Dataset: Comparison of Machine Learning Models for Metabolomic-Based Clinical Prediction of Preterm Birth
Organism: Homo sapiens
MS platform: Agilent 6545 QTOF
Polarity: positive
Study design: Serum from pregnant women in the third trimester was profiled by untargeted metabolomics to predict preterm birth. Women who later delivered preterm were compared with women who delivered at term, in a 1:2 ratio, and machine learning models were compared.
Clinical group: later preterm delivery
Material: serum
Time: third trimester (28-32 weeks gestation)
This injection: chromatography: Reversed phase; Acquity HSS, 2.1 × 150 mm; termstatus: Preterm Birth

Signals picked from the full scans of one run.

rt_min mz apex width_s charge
4.56 531.325 6.6e2 13 -
4.56 188.127 5.6e2 4 -
4.56 596.622 5.2e2 3 -
4.56 558.802 4.7e2 9 -
4.56 639.860 4.4e2 16 -
4.57 985.570 2.4e3 16 -
4.57 170.118 8.4e2 4 -
4.57 269.098 7.6e2 4 -
4.57 226.144 5.6e2 2 -
4.57 295.114 4.6e2 8 -
4.57 248.125 3.2e3 3 1
4.57 542.316 6.6e2 13 2
4.57 364.220 5.4e2 4 -
4.58 313.664 9.5e2 5 2
4.58 249.110 5.1e2 5 -
4.58 213.073 4.9e2 4 -
4.58 596.290 4.5e2 3 -
4.58 294.691 1.4e3 4 2
4.58 959.555 1.1e3 24 -
4.59 358.209 2.0e3 4 -
4.59 224.128 1.1e3 4 -
4.59 586.358 1.1e3 11 1
4.59 217.143 9.8e2 3 -
4.60 211.094 2.8e3 5 -
4.60 212.072 9.7e2 3 -
4.60 129.090 6.0e2 10 -
4.60 777.448 5.6e2 26 1
4.60 561.306 4.5e2 11 -
4.60 196.095 1.0e3 4 -
4.60 520.331 9.8e2 4 1
4.60 617.846 7.4e2 12 2
4.60 237.160 5.0e2 3 -
4.60 225.159 5.0e2 3 -
4.61 199.131 1.5e3 3 -
4.61 347.166 9.8e2 6 -
4.61 273.130 8.0e2 4 -
4.61 123.080 7.8e2 7 -
4.61 539.323 4.7e2 9 -
4.61 402.235 2.4e3 4 -
4.61 616.341 7.0e2 15 2
4.61 597.850 6.1e2 13 -
4.61 605.343 5.8e2 14 -
4.61 460.733 5.1e2 3 -
4.61 968.554 5.1e2 12 -
4.61 95.086 5.0e2 7 -
4.62 128.106 7.5e2 4 -
4.63 227.089 1.6e3 4 -
4.63 617.345 1.2e3 14 -
4.63 117.549 1.1e3 3 -
4.63 481.276 9.4e2 6 -
4.63 331.213 8.0e2 3 -
4.63 586.859 7.6e2 11 -
4.63 221.078 6.0e2 3 -
4.63 842.476 5.8e2 12 1
4.63 623.355 5.4e2 24 -
4.64 225.073 1.8e3 4 -
4.64 663.875 1.5e3 11 -
4.64 211.143 1.3e3 4 -
4.64 150.089 6.8e2 5 -
4.64 138.062 4.3e2 5 -
4.64 239.088 3.0e3 4 1
4.64 451.250 1.2e3 4 -
4.64 652.883 7.2e2 10 -
4.64 774.449 6.2e2 15 -
4.64 251.089 4.4e2 4 -
4.65 719.408 1.8e3 19 -
4.65 672.879 1.2e3 12 2
4.65 642.393 7.5e2 11 -
4.65 531.801 7.4e2 13 2
4.65 805.449 5.7e2 13 -
4.65 139.075 5.3e2 6 -
4.65 729.417 5.3e2 15 -
4.65 672.376 5.0e2 18 -
4.65 689.398 4.7e2 6 -
4.65 664.377 1.3e3 13 2
4.65 469.277 1.1e3 6 1
4.65 694.892 5.5e2 15 2
4.66 969.555 4.4e2 12 -
4.66 622.355 7.7e2 22 -
4.66 931.547 7.6e2 12 -
4.66 212.098 4.9e2 8 -
4.66 217.038 4.7e2 4 -
4.67 385.242 8.9e2 4 -
4.67 115.075 6.8e2 3 -
4.67 111.044 6.7e2 4 -
4.67 476.268 6.1e2 13 -
4.67 430.230 4.3e2 3 -
4.68 120.531 2.6e3 3 -
4.68 199.028 1.3e3 3 -
4.68 143.070 1.1e3 3 -
4.68 671.875 7.6e2 16 -
4.68 400.219 5.2e2 4 -
4.68 365.118 5.2e2 1 -
4.68 243.114 5.0e2 3 -
4.68 660.875 4.7e2 16 2
4.68 233.115 8.6e2 3 -
4.68 641.892 8.2e2 11 1
4.68 806.461 7.0e2 17 -
4.68 97.065 6.4e2 7 -
4.68 111.525 5.8e2 4 -
4.68 679.390 5.2e2 16 -
4.69 615.346 6.3e2 15 2
4.69 175.073 5.8e2 3 -
4.70 286.237 1.5e3 3 1
4.70 697.425 6.9e2 14 2
4.70 679.885 4.8e2 18 2
4.70 471.195 2.3e3 4 1
4.70 397.159 1.7e3 8 -
4.70 728.413 1.5e3 11 2
4.70 775.445 1.2e3 13 -
4.70 678.396 1.2e3 17 -
4.70 283.151 1.2e3 6 -
4.70 369.198 6.7e2 13 -
4.70 189.051 6.4e2 3 -
4.70 708.918 5.4e2 12 -
4.70 805.961 5.3e2 17 -
4.70 169.085 4.8e2 11 -
4.70 285.005 4.5e2 2 -
4.71 267.120 3.0e3 4 1
4.71 229.107 3.0e3 3 1
4.71 217.143 1.9e3 3 -
4.71 699.441 1.7e3 11 1
4.71 163.550 1.5e3 3 -
4.71 350.225 1.5e3 10 2
4.71 261.156 1.4e3 3 -
4.71 727.410 7.7e2 15 2
4.71 471.736 7.1e2 4 2
4.71 670.881 5.6e2 16 -
4.71 364.222 5.5e2 3 -
4.71 137.054 5.1e2 3 -
4.71 291.079 5.1e2 4 -
4.71 719.910 1.2e3 11 2
4.71 399.156 6.1e2 7 -
4.71 112.533 5.3e2 3 -
4.71 716.409 5.2e2 16 2
4.71 250.144 5.0e2 3 -
4.72 750.928 5.2e2 15 -
4.72 185.115 5.2e2 3 -
4.73 283.114 1.0e3 7 -
4.73 885.515 4.9e2 15 -
4.73 650.389 4.8e2 10 -
4.73 120.080 2.9e3 3 -
4.73 238.180 1.6e3 3 -
4.73 783.947 1.2e3 12 2
4.73 335.136 9.5e2 3 -
4.73 211.131 4.5e2 5 -
4.74 194.115 2.2e3 5 -
4.74 452.736 1.3e3 5 2
4.74 587.336 7.5e2 15 2
4.74 564.355 5.8e2 4 -
4.74 734.422 5.7e2 20 2
4.74 219.099 1.2e3 4 -
4.74 216.099 8.6e2 3 -
4.74 783.444 6.4e2 15 -
4.75 774.942 1.1e3 12 1
4.75 279.096 9.8e2 3 -
4.75 831.479 9.2e2 16 -
4.75 172.133 5.2e2 5 -
4.75 888.515 4.9e2 29 -
4.75 752.959 4.9e2 12 -
4.75 677.398 3.3e3 12 -
4.75 251.125 1.6e3 10 -
4.75 301.161 5.9e2 9 -
4.75 289.160 5.5e2 13 -
4.76 405.759 1.4e3 11 -
4.76 733.424 7.1e2 19 -
4.76 168.138 2.1e3 3 -
4.76 414.235 1.1e3 22 -
4.76 329.156 7.5e2 5 -
4.77 592.345 1.2e3 7 1
4.77 830.978 1.1e3 12 -
4.77 253.140 6.7e2 6 -
4.77 427.741 8.5e2 11 -
4.77 782.945 7.7e2 13 -
4.77 417.251 4.6e2 10 -
4.77 753.456 4.4e2 13 -
4.78 218.115 1.2e3 3 -
4.78 810.506 6.2e2 11 1
4.79 495.276 6.4e2 4 -
4.79 790.457 5.5e2 17 -
4.79 256.123 4.7e2 5 -
4.79 657.839 4.6e2 5 -
4.79 251.175 2.3e3 3 1
4.79 839.983 1.1e3 11 2
4.79 835.497 5.9e2 13 -
4.79 121.088 5.6e2 3 -
4.80 126.091 2.1e3 3 -
4.80 830.477 1.4e3 15 -
4.80 416.750 6.9e2 11 -
4.80 643.371 5.6e2 14 -
4.80 221.078 5.1e2 3 -
4.80 527.316 4.6e2 24 -
4.80 253.104 2.4e3 4 1
4.80 211.143 1.3e3 3 -
4.80 424.732 5.1e2 12 2
4.81 391.192 7.4e2 7 -
4.81 161.057 6.1e2 3 -
4.81 406.260 7.1e2 11 -
4.81 726.415 6.6e2 16 -
4.81 917.028 5.3e2 11 1
4.82 165.088 1.9e3 3 -
4.82 839.481 1.3e3 12 -
4.82 894.013 8.8e2 9 2
4.82 642.870 7.1e2 11 -
4.82 838.977 7.1e2 11 -
4.82 861.995 5.0e2 15 -
4.82 272.185 2.3e3 3 -
4.82 197.078 1.1e3 4 -
4.82 698.405 9.0e2 12 2
4.82 902.523 5.4e2 17 -
4.83 181.084 1.9e3 7 -
4.83 213.043 1.3e3 3 -
4.83 475.324 1.1e3 3 -
4.83 886.010 1.0e3 11 2
4.83 917.527 6.8e2 15 -
4.83 270.041 6.3e2 4 -
4.83 781.950 6.3e2 14 -
4.83 231.054 5.8e2 4 -
4.83 422.243 5.8e2 6 -
4.83 896.017 5.6e2 12 2
4.83 887.518 5.4e2 26 -
4.83 242.210 5.3e2 3 -
4.83 901.524 5.1e2 23 -
4.83 153.050 5.0e2 3 -
4.84 127.538 2.3e3 3 -
4.84 613.339 2.0e3 3 1
4.84 219.060 1.7e3 3 -
4.84 580.345 1.4e3 4 1
4.84 318.164 1.3e3 3 2
4.84 95.086 1.1e3 4 -
4.84 183.101 1.1e3 3 -
4.84 895.516 1.1e3 11 1
4.84 149.552 7.1e2 4 -
4.84 753.938 6.9e2 11 -
4.84 837.985 5.7e2 13 2
4.84 638.382 5.7e2 24 -
4.84 429.267 5.6e2 3 -
4.84 194.070 5.4e2 2 -
4.84 184.133 2.4e3 3 -
4.84 151.075 1.9e3 3 -
4.84 788.466 1.9e3 15 1
4.84 594.344 1.7e3 15 2
4.84 202.143 1.7e3 4 -
4.84 538.809 1.6e3 12 1
4.84 950.548 1.4e3 10 -
4.84 191.068 1.3e3 5 -
4.84 140.547 9.5e2 3 -
4.84 105.070 6.7e2 4 -
4.84 845.489 6.2e2 18 2
4.84 791.456 6.1e2 14 -
4.84 749.449 5.6e2 23 -
4.84 726.917 5.0e2 23 -
4.84 472.785 4.8e2 15 -
4.84 973.063 4.7e2 16 -
4.84 203.066 4.6e2 5 -
4.84 943.048 4.5e2 13 -
4.85 201.112 3.2e3 4 1
4.85 123.080 2.6e3 3 -
4.85 297.180 1.3e3 3 -
4.85 263.086 1.1e3 4 -
4.85 455.261 8.4e2 3 -
4.85 949.548 7.6e2 12 2
4.85 219.123 7.5e2 4 -
4.85 887.013 7.1e2 10 -
4.85 902.021 5.2e2 13 1
4.85 576.349 5.2e2 15 -
4.85 776.451 4.7e2 27 -
4.85 846.988 4.5e2 18 -
4.85 120.033 4.4e2 2 -
4.85 957.573 3.0e3 16 -
4.85 941.544 1.2e3 13 1
4.85 157.085 1.0e3 5 -
4.85 527.818 8.9e2 14 2
4.85 749.442 5.1e2 5 -
4.85 958.056 4.5e2 14 -
4.86 844.491 5.6e2 28 -
4.86 480.266 5.3e2 14 -
4.86 179.068 5.3e2 20 -
4.86 790.953 5.0e2 16 -
4.86 225.110 2.4e3 6 -
4.86 461.293 1.2e3 13 2
4.86 951.050 1.0e3 10 2
4.86 837.484 6.6e2 18 -
4.86 948.551 5.7e2 15 -
4.86 124.533 4.8e2 5 -
4.87 942.045 1.1e3 10 2
4.87 754.439 7.2e2 13 -
4.87 824.482 5.2e2 27 -
4.87 229.105 2.0e3 6 -
4.87 483.275 1.4e3 12 2
4.87 997.078 8.3e2 10 2
4.87 704.417 5.1e2 17 -
4.88 958.575 1.7e3 16 -
4.88 372.225 1.2e3 3 -
4.88 543.313 4.4e2 25 -
4.89 472.283 9.8e2 13 -
4.89 809.472 7.7e2 14 2
4.90 140.107 1.5e3 3 -
4.90 162.089 9.3e2 3 -
4.90 317.156 7.8e2 7 -
4.90 703.413 1.2e3 11 -
4.90 583.853 5.5e2 16 -
4.90 949.052 4.9e2 18 -
4.91 650.381 1.3e3 17 -
4.91 153.055 1.1e3 3 -
4.91 865.506 6.3e2 13 -
4.91 123.091 5.3e2 35 -
4.91 601.351 4.7e2 18 -
4.91 687.419 4.4e2 11 -
4.91 233.079 2.6e3 3 -
4.91 239.125 1.9e3 4 -
4.91 483.288 1.3e3 2 1
4.91 539.312 1.2e3 14 -
4.92 899.533 1.2e3 15 1
4.92 893.018 4.8e2 15 -
4.93 243.120 3.1e3 6 -
4.93 199.094 2.5e3 3 -
4.93 221.078 1.5e3 4 -
4.93 516.827 1.0e3 12 2
4.93 638.885 6.3e2 15 -
4.93 683.928 4.8e2 13 -
4.94 657.370 8.0e2 3 -
4.94 583.351 7.2e2 17 -
4.94 572.862 6.9e2 14 -
4.94 150.091 5.2e2 5 -
4.94 649.877 1.5e3 16 1
4.94 340.177 1.2e3 3 2
4.94 595.346 5.5e2 17 -
4.94 810.476 5.1e2 11 -
4.94 182.088 4.7e2 9 -
4.95 627.894 8.9e2 12 2
4.95 345.187 6.5e2 8 -
4.95 865.005 5.8e2 11 1
4.95 535.800 4.8e2 12 -
4.95 132.080 4.4e2 2 -
4.95 329.184 4.4e2 2 -
4.95 197.117 9.2e2 3 -
4.95 178.086 5.6e2 3 -
4.95 921.544 4.8e2 15 -
4.96 705.412 1.9e3 16 2
4.96 329.156 1.2e3 4 -
4.96 109.064 1.0e3 4 -
4.96 147.554 7.5e2 3 -
4.96 238.143 6.0e2 3 -
4.96 803.477 4.8e2 29 1
4.96 435.218 4.5e2 6 -
4.96 490.321 1.9e3 3 1
4.96 169.085 8.6e2 4 -
4.96 639.387 6.0e2 17 -
4.97 760.945 1.6e3 15 -
4.97 265.104 9.5e2 4 -
4.97 288.032 6.5e2 4 -
4.97 694.418 6.1e2 15 -
4.97 956.557 5.2e2 26 -
4.97 860.513 5.1e2 27 -
4.97 762.450 4.5e2 21 -
4.97 465.266 2.1e3 5 1
4.97 572.360 8.8e2 13 -
4.97 636.371 7.6e2 20 1
4.97 920.539 7.6e2 12 2
4.97 359.166 6.3e2 3 -
4.97 683.426 5.7e2 16 -
4.98 279.181 2.4e3 3 1
4.98 976.572 5.9e2 13 -
4.98 165.088 1.5e3 3 -
4.98 211.131 5.9e2 5 -
4.99 566.330 5.8e2 5 -
4.99 815.483 4.7e2 16 -
4.99 955.558 4.5e2 35 -
5.00 802.480 6.7e2 22 -
5.00 207.099 1.2e3 5 -
5.00 747.439 6.3e2 22 -
5.00 750.451 5.2e2 16 -
5.01 271.115 1.6e3 4 -
5.01 196.094 8.0e2 5 -
5.01 204.104 5.4e2 5 -
5.01 873.516 5.3e2 19 -
5.01 656.884 5.3e2 18 -
5.01 991.582 4.4e2 26 -
5.01 761.947 6.7e2 14 -
5.01 712.418 5.4e2 16 -
5.01 880.515 4.9e2 24 -
5.02 221.114 1.8e3 9 -
5.02 179.065 7.6e2 4 -
5.02 372.224 1.0e3 3 -
5.02 175.073 8.8e2 4 -
5.02 691.413 8.1e2 22 1
5.02 823.486 6.4e2 13 -
5.02 805.482 4.6e2 18 -
5.03 109.101 2.2e3 3 -
5.03 816.980 1.6e3 13 -
5.03 105.033 9.4e2 3 -
5.03 814.482 8.3e2 14 -
5.03 138.530 6.1e2 3 -
5.03 806.484 4.4e2 12 -
5.03 227.125 2.2e3 4 -
5.03 872.013 1.5e3 13 -
5.03 362.190 1.0e3 4 2
5.03 219.062 1.0e3 3 -
5.03 701.392 5.4e2 3 -
